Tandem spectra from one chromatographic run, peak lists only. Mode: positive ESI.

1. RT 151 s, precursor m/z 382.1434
	106.0654 | 41
	160.0448 | 45
	178.0822 | 15
	186.0594 | 16
	187.0549 | 15
	201.0675 | 25
	206.0829 | 17
	217.0635 | 14
	217.0934 | 19
	223.1069 | 49
	230.0843 | 13
	233.0946 | 35
	242.0651 | 15
	247.0714 | 22
	249.0865 | 19
	253.1715 | 12
	285.1139 | 23
	301.1705 | 12
	319.1176 | 24
	333.0938 | 60
	365.1212 | 67
	382.1446 | 100

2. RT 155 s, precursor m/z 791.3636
	161.0953 | 2
	199.0758 | 2
	211.0757 | 39
	212.0807 | 3
	223.0828 | 2
	225.0912 | 13
	237.0905 | 7
	237.1266 | 2
	241.0851 | 4
	251.1064 | 2
	253.1223 | 3
	279.1389 | 100
	280.1418 | 17
	281.1440 | 3
	297.1479 | 57
	298.1537 | 15
	299.1578 | 3
	313.0924 | 3
	315.1595 | 61
	316.1619 | 14
	317.1627 | 3
	549.1593 | 3

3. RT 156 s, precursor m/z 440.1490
	106.0661 | 17
	146.0604 | 7
	160.0227 | 6
	160.0443 | 19
	164.0713 | 7
	173.0726 | 8
	187.0529 | 11
	200.0405 | 8
	201.0649 | 11
	213.0648 | 8
	236.0900 | 11
	259.0689 | 11
	264.0872 | 11
	281.1124 | 65
	282.1205 | 8
	291.1022 | 6
	305.0826 | 7
	333.0900 | 52
	334.0935 | 7
	423.1216 | 18
	424.1246 | 9
	440.1519 | 100

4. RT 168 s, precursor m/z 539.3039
	134.0913 | 2
	137.0586 | 3
	151.0389 | 1
	155.1177 | 1
	163.0760 | 2
	181.0476 | 5
	207.1037 | 1
	219.0990 | 3
	249.1456 | 2
	267.1554 | 15
	291.1517 | 1
	293.1311 | 3
	294.1361 | 2
	295.1305 | 3
	295.1537 | 3
	309.0775 | 2
	327.1591 | 1
	399.1880 | 1
	405.1760 | 1
	537.1760 | 2
	537.2654 | 2
	539.3033 | 100

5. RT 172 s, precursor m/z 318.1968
	80.0550 | 20
	89.0609 | 100
	90.0642 | 11
	97.0679 | 10
	102.0699 | 22
	123.0448 | 21
	124.0841 | 44
	128.9858 | 10
	131.0679 | 11
	133.0866 | 61
	135.0872 | 13
	146.0949 | 16
	151.1011 | 12
	153.0571 | 12
	167.0322 | 34
	177.1111 | 15
	193.1532 | 10
	200.0734 | 13
	209.0855 | 11
	225.1564 | 10
	237.1938 | 11
	283.1465 | 10

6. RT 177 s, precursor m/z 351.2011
	89.0590 | 100
	131.0923 | 12
	133.0868 | 48
	137.0950 | 13
	144.0793 | 16
	166.0909 | 34
	177.1103 | 35
	188.1038 | 33
	195.9995 | 11
	207.0715 | 17
	210.1187 | 33
	221.1412 | 11
	232.1330 | 19
	263.0809 | 15
	293.1365 | 23
	310.0885 | 21
	320.1237 | 11
	322.1635 | 12
	325.2134 | 12
	333.1945 | 15
	349.1637 | 28
	349.1985 | 15

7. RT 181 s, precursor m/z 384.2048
	87.0437 | 2
	89.0579 | 3
	125.0984 | 4
	133.0848 | 6
	138.0631 | 3
	154.1246 | 2
	157.0992 | 3
	165.0491 | 2
	166.0920 | 5
	168.1069 | 4
	176.0711 | 3
	177.1083 | 2
	201.1143 | 2
	225.0602 | 3
	227.1049 | 3
	306.1538 | 3
	329.1848 | 2
	351.2057 | 3
	373.2165 | 3
	381.6851 | 4
	382.1963 | 7
	384.2048 | 100

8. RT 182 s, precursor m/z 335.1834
	86.9504 | 4
	99.0432 | 4
	109.1018 | 4
	128.1167 | 6
	139.0748 | 4
	144.0871 | 5
	145.0844 | 5
	168.1140 | 4
	175.1027 | 4
	176.0863 | 4
	221.1386 | 4
	249.1124 | 4
	283.1590 | 6
	300.0992 | 4
	301.1350 | 4
	307.0795 | 5
	313.1352 | 5
	317.1340 | 5
	319.3009 | 4
	333.1667 | 11
	333.2283 | 4
	335.1847 | 100

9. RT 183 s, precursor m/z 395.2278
	80.0540 | 10
	89.0601 | 100
	102.0675 | 20
	124.0816 | 22
	133.0849 | 75
	134.0881 | 12
	144.0757 | 33
	146.0979 | 11
	166.0913 | 45
	177.1131 | 42
	188.0733 | 8
	188.1025 | 37
	210.1166 | 10
	221.1452 | 8
	232.1264 | 16
	243.1536 | 9
	262.1531 | 29
	263.1564 | 14
	283.1859 | 9
	377.2784 | 12
	393.1886 | 15
	393.2370 | 13

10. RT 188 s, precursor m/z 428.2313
	89.0613 | 6
	127.1164 | 4
	133.0898 | 8
	144.0775 | 4
	147.1024 | 6
	166.0885 | 6
	171.1196 | 5
	181.0445 | 4
	183.1362 | 3
	188.0994 | 7
	247.0769 | 5
	267.1081 | 4
	268.1137 | 6
	283.0809 | 4
	353.1045 | 4
	411.2718 | 6
	417.2358 | 8
	425.2267 | 10
	425.7226 | 10
	426.2283 | 10
	426.2787 | 4
	428.2292 | 100

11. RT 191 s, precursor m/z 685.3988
	129.0672 | 1
	181.0501 | 5
	205.1093 | 2
	251.1227 | 3
	265.1452 | 2
	267.1448 | 2
	279.1385 | 2
	281.0863 | 2
	282.1552 | 2
	351.1834 | 2
	351.2158 | 3
	355.1312 | 2
	367.2082 | 2
	405.2010 | 2
	439.2277 | 2
	512.6950 | 2
	570.2072 | 2
	570.7169 | 2
	682.2832 | 2
	683.3262 | 4
	683.3877 | 2
	685.4008 | 100

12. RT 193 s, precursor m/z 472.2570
	89.0622 | 2
	133.0863 | 6
	144.0755 | 2
	166.0890 | 5
	177.1122 | 2
	210.1170 | 6
	218.0978 | 2
	225.0951 | 2
	232.1288 | 5
	251.0772 | 2
	254.1428 | 7
	276.1588 | 2
	283.1373 | 2
	389.1930 | 2
	417.2381 | 2
	461.2638 | 5
	461.7695 | 4
	469.2465 | 15
	469.7469 | 6
	470.2642 | 4
	470.7517 | 2
	472.2552 | 100

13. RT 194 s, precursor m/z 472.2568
	89.0612 | 6
	102.0664 | 4
	133.0866 | 7
	135.0878 | 4
	166.0873 | 5
	177.1133 | 6
	183.0994 | 3
	221.1438 | 4
	223.0919 | 3
	232.1257 | 5
	249.1506 | 5
	268.1638 | 3
	276.1633 | 3
	279.1307 | 4
	333.1015 | 4
	452.2021 | 7
	461.2599 | 4
	469.2527 | 20
	469.2765 | 17
	469.7490 | 18
	470.2633 | 10
	472.2552 | 100

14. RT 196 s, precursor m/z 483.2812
	89.0606 | 100
	130.0944 | 14
	133.0868 | 61
	134.0885 | 14
	144.0780 | 21
	153.0917 | 18
	155.1005 | 19
	166.0934 | 29
	177.1116 | 36
	188.1023 | 40
	191.1001 | 17
	210.1158 | 23
	221.1386 | 28
	227.0921 | 13
	232.1303 | 24
	254.1389 | 25
	255.1817 | 13
	265.1662 | 20
	275.0881 | 12
	481.2445 | 26
	481.2783 | 24
	483.2765 | 48

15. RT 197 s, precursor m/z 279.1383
	116.0627 | 6
	123.0405 | 4
	131.0509 | 5
	132.0587 | 6
	145.0643 | 8
	155.0946 | 4
	157.0657 | 4
	173.0942 | 5
	193.1004 | 4
	199.0782 | 5
	200.0818 | 5
	211.0748 | 45
	212.0821 | 8
	213.0904 | 4
	225.0932 | 10
	232.1692 | 22
	236.0747 | 5
	237.0895 | 27
	251.1077 | 4
	262.1407 | 11
	277.1463 | 4
	279.1396 | 100

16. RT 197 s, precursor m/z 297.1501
	81.0687 | 10
	117.0725 | 16
	133.1084 | 9
	135.0422 | 8
	141.0711 | 8
	147.0835 | 10
	165.0700 | 17
	167.0853 | 9
	167.1442 | 8
	185.1007 | 9
	195.0789 | 10
	199.0764 | 16
	207.0759 | 8
	211.0753 | 100
	212.0778 | 11
	213.0902 | 8
	225.0918 | 31
	237.0902 | 34
	241.0791 | 11
	279.1383 | 71
	280.1342 | 11
	295.1482 | 30

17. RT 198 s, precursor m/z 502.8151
	89.0600 | 90
	90.0597 | 13
	133.0877 | 99
	144.0752 | 35
	155.1023 | 13
	166.0905 | 100
	175.1011 | 14
	177.1113 | 75
	178.1188 | 13
	188.1034 | 34
	210.1234 | 35
	221.1369 | 21
	232.1257 | 34
	243.1526 | 24
	265.1666 | 18
	276.1544 | 23
	277.1520 | 15
	283.1746 | 15
	299.0835 | 15
	494.3067 | 19
	501.2139 | 16
	501.2602 | 34

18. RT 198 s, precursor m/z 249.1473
	97.0280 | 3
	99.0191 | 6
	103.0525 | 4
	109.0218 | 3
	120.0886 | 4
	130.1371 | 4
	147.0714 | 3
	149.0922 | 4
	164.9396 | 4
	172.1233 | 4
	187.1096 | 3
	189.0853 | 4
	191.1258 | 4
	202.1171 | 4
	213.1305 | 3
	216.1452 | 3
	220.0883 | 4
	233.1274 | 5
	233.1543 | 6
	249.1461 | 100

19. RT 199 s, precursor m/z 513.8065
	87.0429 | 24
	89.0609 | 57
	133.0855 | 72
	151.0787 | 16
	154.1025 | 17
	166.0887 | 47
	177.1117 | 100
	188.1042 | 31
	197.1299 | 43
	199.1259 | 24
	221.1386 | 23
	221.1558 | 26
	237.1381 | 17
	276.1534 | 26
	441.2769 | 20
	477.3206 | 17
	480.8007 | 22
	505.2897 | 33
	505.7905 | 29
	511.2587 | 39
	511.3238 | 45
	512.2609 | 21

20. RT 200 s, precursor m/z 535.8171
	87.0431 | 31
	89.0618 | 79
	133.0890 | 100
	166.0907 | 28
	177.1112 | 61
	188.1014 | 35
	193.0770 | 27
	207.0555 | 33
	232.1279 | 27
	254.1421 | 56
	276.1536 | 32
	279.1571 | 43
	284.2101 | 29
	479.2399 | 28
	503.3343 | 27
	525.3336 | 43
	527.3066 | 70
	527.8192 | 65
	533.2511 | 30
	533.2799 | 57
	533.8531 | 34
	535.8108 | 84

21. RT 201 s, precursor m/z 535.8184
	87.0417 | 45
	89.0587 | 77
	133.0846 | 62
	134.0903 | 58
	135.0833 | 43
	151.0371 | 41
	166.0917 | 62
	177.1107 | 74
	184.0700 | 48
	187.0624 | 49
	188.1040 | 59
	232.1300 | 83
	276.1539 | 49
	283.1530 | 47
	309.1726 | 44
	327.1754 | 56
	527.3010 | 96
	527.8161 | 74
	533.1985 | 45
	533.2732 | 56
	533.3229 | 50
	535.8209 | 100

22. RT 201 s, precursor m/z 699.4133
	151.0323 | 3
	181.0440 | 2
	183.1019 | 3
	184.0771 | 2
	201.0561 | 3
	235.0711 | 2
	261.0995 | 2
	292.1489 | 2
	335.1388 | 2
	337.1970 | 3
	341.1736 | 2
	367.2021 | 2
	412.2707 | 2
	425.2511 | 3
	516.1983 | 2
	555.0596 | 2
	636.3568 | 2
	644.0159 | 2
	695.4729 | 2
	697.2457 | 26
	697.3958 | 4
	699.4138 | 100

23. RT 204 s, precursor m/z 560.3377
	87.0431 | 15
	89.0602 | 90
	90.0648 | 9
	124.0782 | 26
	125.0859 | 9
	133.0852 | 77
	146.0911 | 10
	155.0987 | 26
	168.1031 | 9
	177.1121 | 100
	186.1184 | 11
	199.1265 | 28
	201.1220 | 9
	203.1376 | 10
	221.1411 | 49
	240.1516 | 11
	265.1611 | 9
	349.2029 | 13
	549.3233 | 27
	549.8178 | 11
	557.2966 | 17
	557.8301 | 13

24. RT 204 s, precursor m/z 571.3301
	89.0603 | 34
	117.0905 | 6
	133.0850 | 54
	144.0765 | 22
	166.0899 | 44
	175.0975 | 7
	177.1120 | 37
	184.0727 | 100
	188.1039 | 17
	199.1259 | 13
	210.1179 | 13
	221.1401 | 9
	232.1311 | 22
	243.1523 | 13
	254.1456 | 22
	263.0908 | 7
	298.1668 | 6
	353.2183 | 6
	393.2255 | 6
	560.8342 | 6
	568.3289 | 13
	569.3384 | 8

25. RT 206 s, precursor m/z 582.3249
	89.0598 | 14
	102.0683 | 5
	133.0842 | 9
	149.0598 | 5
	155.1019 | 5
	165.0885 | 4
	177.1123 | 7
	184.0739 | 7
	188.1050 | 4
	199.1252 | 10
	221.1388 | 7
	232.1255 | 7
	254.1641 | 3
	339.1289 | 4
	353.2164 | 3
	397.2514 | 4
	571.3395 | 11
	579.3317 | 18
	579.8406 | 9
	580.3005 | 5
	580.3466 | 12
	582.3242 | 100

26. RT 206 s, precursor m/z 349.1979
	85.0293 | 3
	95.0783 | 3
	119.0836 | 3
	121.0756 | 3
	155.1041 | 4
	155.1444 | 4
	161.0905 | 4
	167.0681 | 4
	167.1038 | 4
	183.1023 | 3
	203.1024 | 3
	203.1451 | 3
	207.1152 | 4
	214.1125 | 3
	267.0845 | 5
	301.2266 | 3
	309.0536 | 5
	327.0110 | 3
	333.1998 | 7
	347.1490 | 4
	347.1870 | 6
	349.1985 | 100

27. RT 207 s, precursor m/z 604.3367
	89.0584 | 5
	133.0815 | 8
	166.0895 | 11
	177.1128 | 9
	188.1063 | 5
	210.1130 | 4
	221.1363 | 2
	232.1273 | 3
	249.1439 | 2
	254.1451 | 2
	283.1537 | 2
	298.1745 | 5
	348.1713 | 2
	382.1387 | 2
	451.2578 | 2
	583.3455 | 3
	593.3499 | 5
	593.8615 | 5
	601.3257 | 6
	601.8541 | 9
	602.3616 | 10
	604.3356 | 100

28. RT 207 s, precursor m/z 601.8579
	89.0601 | 76
	133.0879 | 33
	144.0777 | 37
	166.0921 | 39
	177.1141 | 22
	188.1076 | 50
	189.1249 | 19
	190.1302 | 24
	210.1167 | 23
	232.1281 | 29
	291.1503 | 20
	301.1717 | 18
	350.1988 | 34
	415.2572 | 22
	441.2619 | 18
	569.2551 | 19
	582.8373 | 22
	593.3458 | 48
	593.8376 | 35
	598.3654 | 25
	599.3841 | 19
	601.8563 | 100

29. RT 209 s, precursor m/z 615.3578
	87.0425 | 17
	89.0615 | 43
	117.0918 | 22
	131.0710 | 21
	133.0858 | 100
	144.0816 | 27
	150.0782 | 20
	166.0903 | 34
	177.1133 | 59
	209.0841 | 22
	210.1166 | 32
	231.1303 | 17
	232.1293 | 23
	254.1444 | 36
	265.1432 | 59
	276.1549 | 32
	295.6953 | 17
	465.2908 | 18
	612.3292 | 23
	613.3469 | 37
	613.3864 | 21
	615.3641 | 23

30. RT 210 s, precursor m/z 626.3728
	89.0595 | 16
	133.0848 | 24
	134.0864 | 4
	155.0981 | 5
	177.1114 | 17
	181.0838 | 5
	184.0697 | 7
	221.1369 | 8
	243.1551 | 13
	245.9396 | 5
	246.9213 | 5
	247.9288 | 5
	265.1674 | 9
	287.9462 | 4
	394.9737 | 4
	541.0032 | 6
	623.0316 | 100
	623.3406 | 11
	623.8666 | 8
	624.0336 | 15
	624.3148 | 5
	624.3580 | 6

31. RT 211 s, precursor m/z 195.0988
	93.0666 | 10
	95.0856 | 8
	124.0391 | 7
	133.0882 | 10
	136.0446 | 8
	149.1021 | 7
	162.0381 | 9
	168.0544 | 8
	170.0440 | 8
	171.0266 | 10
	171.0687 | 8
	177.0956 | 10
	177.1281 | 8
	183.1007 | 8
	195.1008 | 100

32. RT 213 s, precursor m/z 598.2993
	124.9974 | 2
	184.0733 | 100
	185.0801 | 4
	193.0952 | 2
	207.1394 | 3
	381.2272 | 2
	410.1989 | 4
	505.6729 | 2
	541.2441 | 2
	595.3576 | 17
	596.3322 | 14
	598.2998 | 78

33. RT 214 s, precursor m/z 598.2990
	89.0598 | 5
	125.0009 | 5
	127.0854 | 3
	133.0983 | 4
	184.0462 | 3
	184.0736 | 100
	185.0747 | 4
	207.0957 | 3
	209.0798 | 2
	211.1291 | 2
	248.0768 | 3
	344.1161 | 3
	398.0339 | 3
	423.2021 | 2
	513.2088 | 2
	535.9721 | 2
	557.2367 | 3
	595.2430 | 4
	595.3539 | 22
	596.3311 | 9
	596.3696 | 9
	598.2978 | 62

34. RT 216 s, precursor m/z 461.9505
	87.0424 | 6
	89.0601 | 51
	90.0658 | 5
	101.0603 | 8
	102.0686 | 34
	124.0810 | 19
	133.0866 | 100
	144.0774 | 10
	146.0944 | 18
	155.1005 | 18
	166.0879 | 6
	168.1065 | 14
	173.0951 | 10
	177.1131 | 31
	188.1086 | 9
	199.1270 | 12
	217.1210 | 5
	221.1373 | 16
	239.1347 | 5
	305.1548 | 5
	459.2301 | 8
	460.2766 | 7

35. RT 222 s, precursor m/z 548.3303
	89.0597 | 93
	110.0660 | 15
	113.0603 | 19
	123.0825 | 14
	133.0842 | 87
	151.0820 | 14
	166.0903 | 18
	177.1136 | 27
	187.1044 | 17
	188.1018 | 21
	193.1441 | 15
	210.1147 | 35
	235.1362 | 19
	251.1671 | 28
	265.1456 | 100
	298.1681 | 21
	309.1592 | 18
	317.1368 | 15
	321.1615 | 21
	393.2195 | 24
	545.2533 | 22
	548.3285 | 22

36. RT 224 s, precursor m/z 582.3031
	89.0580 | 11
	102.0605 | 7
	119.0839 | 8
	124.0809 | 9
	133.0836 | 13
	184.0733 | 100
	185.0758 | 14
	205.0387 | 8
	215.1235 | 12
	221.1438 | 7
	235.1630 | 10
	265.1740 | 10
	267.1576 | 11
	337.2019 | 8
	352.1936 | 8
	379.2036 | 9
	411.1904 | 7
	467.1829 | 12
	579.3469 | 38
	580.2952 | 8
	580.3416 | 25
	582.3000 | 60

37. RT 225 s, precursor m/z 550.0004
	80.0550 | 17
	87.0427 | 42
	89.0579 | 27
	124.0792 | 47
	133.0864 | 76
	146.0937 | 28
	155.0988 | 27
	167.0725 | 17
	177.1118 | 100
	199.1265 | 45
	221.1429 | 47
	265.1499 | 31
	265.1898 | 17
	297.1340 | 18
	298.1683 | 26
	347.1411 | 17
	349.1743 | 22
	410.1447 | 17
	422.6966 | 17
	547.2819 | 34
	547.3090 | 26
	548.2972 | 35

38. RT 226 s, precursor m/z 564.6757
	89.0585 | 49
	133.0880 | 74
	142.0909 | 13
	146.0972 | 40
	168.1071 | 20
	177.1122 | 100
	181.0851 | 20
	193.1179 | 17
	199.1247 | 36
	226.1476 | 14
	232.1307 | 21
	237.1655 | 16
	265.0978 | 17
	265.1364 | 15
	335.1851 | 17
	337.1947 | 16
	349.2010 | 14
	378.1976 | 13
	389.2362 | 13
	409.2241 | 15
	561.3134 | 26
	562.3502 | 15

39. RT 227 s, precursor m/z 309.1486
	121.1005 | 6
	137.0604 | 12
	151.0721 | 7
	153.0917 | 8
	157.0513 | 9
	159.0799 | 9
	161.0587 | 9
	162.0658 | 8
	163.0780 | 7
	163.1125 | 7
	192.0993 | 7
	198.0725 | 7
	215.1456 | 6
	235.0739 | 11
	236.0813 | 7
	255.1018 | 11
	277.1171 | 15
	289.1830 | 8
	292.2019 | 7
	293.1816 | 10
	307.1857 | 40
	309.1510 | 100

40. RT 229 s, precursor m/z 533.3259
	89.0581 | 40
	133.0862 | 72
	146.0998 | 42
	149.1018 | 47
	160.0567 | 43
	167.0883 | 43
	177.1118 | 54
	188.1056 | 76
	210.1152 | 57
	217.1283 | 68
	239.1352 | 43
	242.1400 | 45
	283.1879 | 49
	344.1763 | 42
	360.1783 | 40
	399.1942 | 46
	477.2962 | 46
	501.2845 | 49
	517.3122 | 90
	530.2954 | 47
	531.2206 | 80
	531.2896 | 100

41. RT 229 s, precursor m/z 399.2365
	99.0451 | 20
	118.0778 | 8
	123.0427 | 8
	137.0641 | 8
	143.1010 | 13
	149.1325 | 10
	151.1095 | 8
	157.0527 | 8
	168.9789 | 8
	173.1329 | 12
	176.1339 | 7
	203.1528 | 10
	217.0779 | 9
	234.1147 | 8
	237.1300 | 8
	279.2367 | 19
	328.8326 | 8
	365.2664 | 10
	380.2851 | 8
	381.2244 | 8
	397.2126 | 17
	399.2342 | 100

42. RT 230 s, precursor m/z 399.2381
	85.0228 | 61
	129.0665 | 61
	129.9915 | 59
	133.0844 | 84
	152.1101 | 59
	157.0936 | 73
	195.1034 | 79
	201.0508 | 63
	225.1094 | 57
	225.1397 | 64
	227.1523 | 63
	237.1109 | 61
	247.1240 | 77
	248.0789 | 57
	273.1774 | 61
	280.2360 | 75
	293.2115 | 61
	361.2393 | 66
	365.2334 | 59
	383.2350 | 71
	397.1826 | 82
	397.2303 | 100

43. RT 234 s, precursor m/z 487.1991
	83.0508 | 5
	101.0607 | 6
	107.0478 | 11
	111.0792 | 9
	123.0791 | 6
	133.0685 | 6
	133.0881 | 10
	163.0391 | 6
	165.0585 | 5
	177.0520 | 15
	178.0688 | 13
	219.0729 | 6
	227.1261 | 6
	245.0792 | 9
	289.1371 | 8
	325.1440 | 100
	326.1448 | 17
	352.1436 | 5
	361.1799 | 5
	484.2384 | 6
	485.2384 | 9
	485.2795 | 26

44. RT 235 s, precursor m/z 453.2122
	125.1010 | 6
	127.0745 | 5
	151.0684 | 4
	209.0725 | 13
	217.1192 | 4
	231.0561 | 3
	251.1213 | 11
	309.1690 | 5
	335.1841 | 28
	335.2209 | 5
	336.1948 | 5
	337.1890 | 5
	349.1939 | 5
	375.2227 | 4
	377.1873 | 5
	393.2263 | 8
	400.2150 | 4
	403.2065 | 4
	433.2521 | 4
	450.2482 | 13
	451.2662 | 100
	453.2093 | 45

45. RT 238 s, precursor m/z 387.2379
	81.0655 | 7
	95.0941 | 10
	99.0799 | 7
	107.0781 | 12
	113.0960 | 8
	125.0946 | 22
	143.1062 | 11
	149.0913 | 12
	151.0779 | 11
	171.0954 | 8
	179.0163 | 8
	179.1025 | 13
	189.1181 | 8
	233.1207 | 11
	245.0798 | 8
	333.1587 | 11
	351.2541 | 12
	367.2556 | 8
	369.2248 | 12
	369.2704 | 9
	385.2013 | 12
	387.2394 | 100

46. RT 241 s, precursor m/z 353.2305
	101.0584 | 12
	121.1149 | 7
	131.0026 | 6
	167.0627 | 6
	170.1076 | 9
	172.0747 | 6
	173.1038 | 6
	187.1257 | 6
	217.1972 | 7
	221.1505 | 7
	222.1065 | 7
	250.1168 | 8
	273.1180 | 6
	289.1637 | 6
	296.1302 | 6
	317.1819 | 12
	319.1877 | 9
	325.1133 | 6
	333.2024 | 8
	351.1810 | 16
	351.2237 | 32
	353.2293 | 100

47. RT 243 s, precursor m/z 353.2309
	129.0874 | 8
	131.0830 | 9
	136.0611 | 8
	141.0898 | 14
	147.1192 | 17
	151.1417 | 8
	179.0704 | 8
	184.1101 | 12
	197.1282 | 8
	207.0997 | 9
	232.1299 | 9
	236.0701 | 8
	237.1161 | 9
	265.1462 | 11
	275.1601 | 8
	285.1002 | 8
	297.1150 | 10
	334.1678 | 8
	334.2130 | 10
	351.1737 | 11
	351.2155 | 79
	353.2274 | 100

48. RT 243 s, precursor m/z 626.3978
	87.0475 | 8
	89.0596 | 15
	102.0686 | 6
	117.0920 | 6
	133.0871 | 11
	188.1019 | 9
	245.9406 | 7
	254.1441 | 7
	289.9433 | 8
	331.9561 | 7
	413.9778 | 10
	439.2344 | 6
	476.9866 | 8
	477.9798 | 6
	487.7486 | 7
	541.0116 | 9
	622.0269 | 13
	623.0340 | 100
	623.4146 | 9
	624.0348 | 35
	624.3019 | 8
	624.4009 | 6

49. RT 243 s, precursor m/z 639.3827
	87.0412 | 14
	89.0592 | 20
	124.0822 | 29
	133.0844 | 16
	139.0743 | 15
	145.0179 | 17
	177.1109 | 30
	190.1245 | 20
	197.1262 | 16
	199.1315 | 28
	210.1165 | 22
	221.1408 | 37
	232.1339 | 34
	276.1582 | 16
	309.1370 | 14
	364.1583 | 15
	408.2002 | 15
	577.3503 | 15
	636.3397 | 27
	636.3835 | 46
	637.3173 | 37
	637.3868 | 100

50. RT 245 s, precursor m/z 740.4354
	86.0996 | 8
	113.0968 | 7
	125.0019 | 7
	136.0562 | 6
	147.1195 | 7
	177.0537 | 8
	184.0733 | 100
	185.0758 | 11
	197.1080 | 7
	228.0938 | 7
	261.1111 | 8
	405.1848 | 9
	415.1860 | 8
	418.2103 | 7
	433.2407 | 8
	453.1762 | 7
	684.2050 | 7
	736.4286 | 7
	737.3856 | 8
	737.4329 | 13
	738.3925 | 7
	740.4399 | 43

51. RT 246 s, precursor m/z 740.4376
	86.0986 | 12
	184.0736 | 100
	185.0785 | 15
	189.0447 | 8
	267.1522 | 8
	319.1688 | 8
	330.1585 | 8
	351.1717 | 8
	353.0676 | 8
	367.1723 | 10
	395.2030 | 9
	399.1985 | 10
	417.2286 | 10
	429.1972 | 9
	455.2246 | 10
	481.6669 | 8
	483.2722 | 9
	487.2317 | 14
	596.8859 | 8
	723.4047 | 9
	738.4443 | 8
	740.4361 | 49

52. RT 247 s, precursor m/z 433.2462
	93.0704 | 3
	97.1028 | 3
	99.0437 | 3
	107.0883 | 5
	125.0960 | 22
	143.1038 | 2
	165.0910 | 3
	171.1008 | 10
	189.1102 | 15
	189.1698 | 3
	227.1281 | 54
	228.1350 | 3
	245.1380 | 100
	246.1416 | 9
	247.1435 | 4
	338.1752 | 2
	397.2221 | 18
	413.2184 | 4
	415.2330 | 46
	416.2377 | 6
	417.1897 | 3
	431.2429 | 9

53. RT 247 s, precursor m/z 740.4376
	125.0997 | 13
	127.1126 | 12
	131.0836 | 13
	184.0729 | 100
	185.0783 | 16
	207.0662 | 11
	227.0647 | 13
	263.1157 | 11
	353.1730 | 13
	363.1772 | 11
	365.1078 | 13
	367.2054 | 13
	427.2191 | 12
	433.2596 | 11
	467.2265 | 11
	471.1882 | 41
	472.1907 | 13
	477.2127 | 11
	723.4143 | 15
	737.4215 | 19
	738.4175 | 25
	740.4334 | 91

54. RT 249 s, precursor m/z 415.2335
	81.0433 | 5
	83.0859 | 9
	108.0888 | 7
	125.0970 | 15
	133.0877 | 11
	147.1140 | 5
	153.0904 | 6
	162.0537 | 6
	171.1025 | 6
	173.1151 | 6
	181.0463 | 5
	189.1115 | 10
	209.1594 | 5
	227.1332 | 6
	242.1251 | 6
	328.1634 | 6
	331.1888 | 6
	357.1303 | 5
	397.2425 | 6
	413.2502 | 7
	413.3310 | 7
	415.2314 | 100

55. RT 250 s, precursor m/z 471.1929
	133.0865 | 13
	135.0852 | 12
	150.9967 | 7
	167.0656 | 7
	173.0953 | 7
	189.0834 | 7
	193.1295 | 8
	199.1223 | 7
	207.1407 | 10
	213.1110 | 12
	227.0572 | 7
	245.0737 | 24
	246.0770 | 11
	263.0795 | 13
	301.0959 | 19
	455.2253 | 10
	455.2659 | 7
	468.2652 | 19
	469.2448 | 8
	469.2974 | 11
	469.3491 | 8
	471.1912 | 100

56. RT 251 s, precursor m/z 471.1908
	89.0653 | 6
	139.0789 | 6
	149.0944 | 8
	171.0969 | 7
	209.0588 | 8
	227.1319 | 13
	241.0964 | 6
	245.0696 | 27
	245.1385 | 6
	257.0948 | 7
	265.0901 | 7
	301.0977 | 26
	340.0977 | 6
	415.2840 | 6
	451.2892 | 6
	455.2719 | 7
	468.2253 | 7
	468.2864 | 9
	469.2357 | 23
	469.2716 | 14
	469.3158 | 9
	471.1921 | 100

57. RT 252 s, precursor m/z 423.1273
	139.1121 | 32
	143.1048 | 23
	149.0943 | 19
	156.0115 | 21
	184.9927 | 17
	197.0686 | 19
	223.1331 | 18
	233.1363 | 20
	240.0579 | 23
	249.1441 | 26
	249.1770 | 17
	285.0207 | 100
	287.0196 | 26
	287.1575 | 21
	291.1650 | 17
	302.1316 | 20
	324.0985 | 20
	347.2222 | 23
	377.0169 | 20
	421.2178 | 43
	421.2581 | 82
	423.1223 | 41

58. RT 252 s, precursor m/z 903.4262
	187.0774 | 7
	199.1425 | 7
	245.0713 | 10
	249.0643 | 10
	263.0771 | 23
	301.1019 | 13
	319.1098 | 15
	320.1062 | 7
	365.1602 | 8
	374.1051 | 7
	455.2249 | 18
	456.2295 | 11
	471.1868 | 100
	472.1965 | 11
	472.2369 | 7
	473.2009 | 9
	535.3248 | 9
	549.2831 | 7
	899.5195 | 30
	900.5220 | 9
	901.5142 | 12
	903.4216 | 9

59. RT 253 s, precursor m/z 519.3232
	87.0449 | 25
	109.0990 | 24
	124.0843 | 23
	133.0812 | 19
	206.0391 | 16
	213.1075 | 18
	261.1265 | 17
	267.1220 | 17
	290.1602 | 15
	291.3628 | 15
	303.1763 | 20
	327.1678 | 16
	389.1777 | 18
	436.3306 | 16
	443.7422 | 15
	465.2997 | 18
	481.2787 | 19
	503.3046 | 26
	516.2654 | 22
	516.3003 | 28
	517.2305 | 45
	517.2736 | 100

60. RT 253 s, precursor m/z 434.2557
	83.0819 | 7
	97.1001 | 23
	125.0960 | 16
	163.1103 | 10
	169.1147 | 8
	171.1052 | 20
	177.1094 | 9
	189.1110 | 13
	227.1284 | 100
	245.1388 | 55
	246.1441 | 8
	247.1429 | 9
	297.1465 | 8
	313.2050 | 10
	333.2079 | 13
	397.2121 | 21
	398.2282 | 8
	415.2339 | 82
	415.2840 | 8
	416.2392 | 14
	418.2613 | 8
	432.2506 | 14

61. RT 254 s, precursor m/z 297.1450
	96.0878 | 6
	97.0636 | 7
	107.0500 | 100
	108.0528 | 12
	108.0932 | 7
	111.0826 | 15
	113.0706 | 6
	133.0661 | 22
	133.0995 | 5
	134.0865 | 6
	149.0953 | 6
	151.0777 | 5
	170.0684 | 5
	180.0982 | 6
	209.1187 | 7
	212.1423 | 6
	239.0596 | 7
	260.1186 | 5
	267.1502 | 6
	277.1733 | 9
	279.2405 | 7
	295.0618 | 6

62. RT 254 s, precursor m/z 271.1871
	85.0639 | 9
	94.0739 | 7
	112.9800 | 7
	131.0837 | 7
	149.0081 | 7
	151.1093 | 8
	159.0607 | 8
	171.0873 | 7
	184.1024 | 6
	198.0827 | 7
	199.0096 | 11
	207.0194 | 7
	211.0775 | 14
	214.0844 | 7
	215.1431 | 8
	217.2013 | 7
	227.1194 | 7
	253.1995 | 7
	259.1218 | 6
	261.1062 | 7
	269.1180 | 12
	271.1877 | 100

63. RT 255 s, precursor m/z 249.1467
	79.0540 | 5
	115.1086 | 5
	116.1104 | 6
	131.0832 | 5
	145.0978 | 6
	149.0949 | 11
	153.0343 | 8
	163.1149 | 9
	165.0878 | 5
	174.1178 | 5
	177.1686 | 8
	179.1131 | 5
	181.1028 | 6
	191.1415 | 5
	219.0922 | 7
	225.1138 | 9
	233.1543 | 5
	237.1340 | 8
	239.0914 | 7
	240.1197 | 6
	241.0813 | 5
	249.1440 | 100
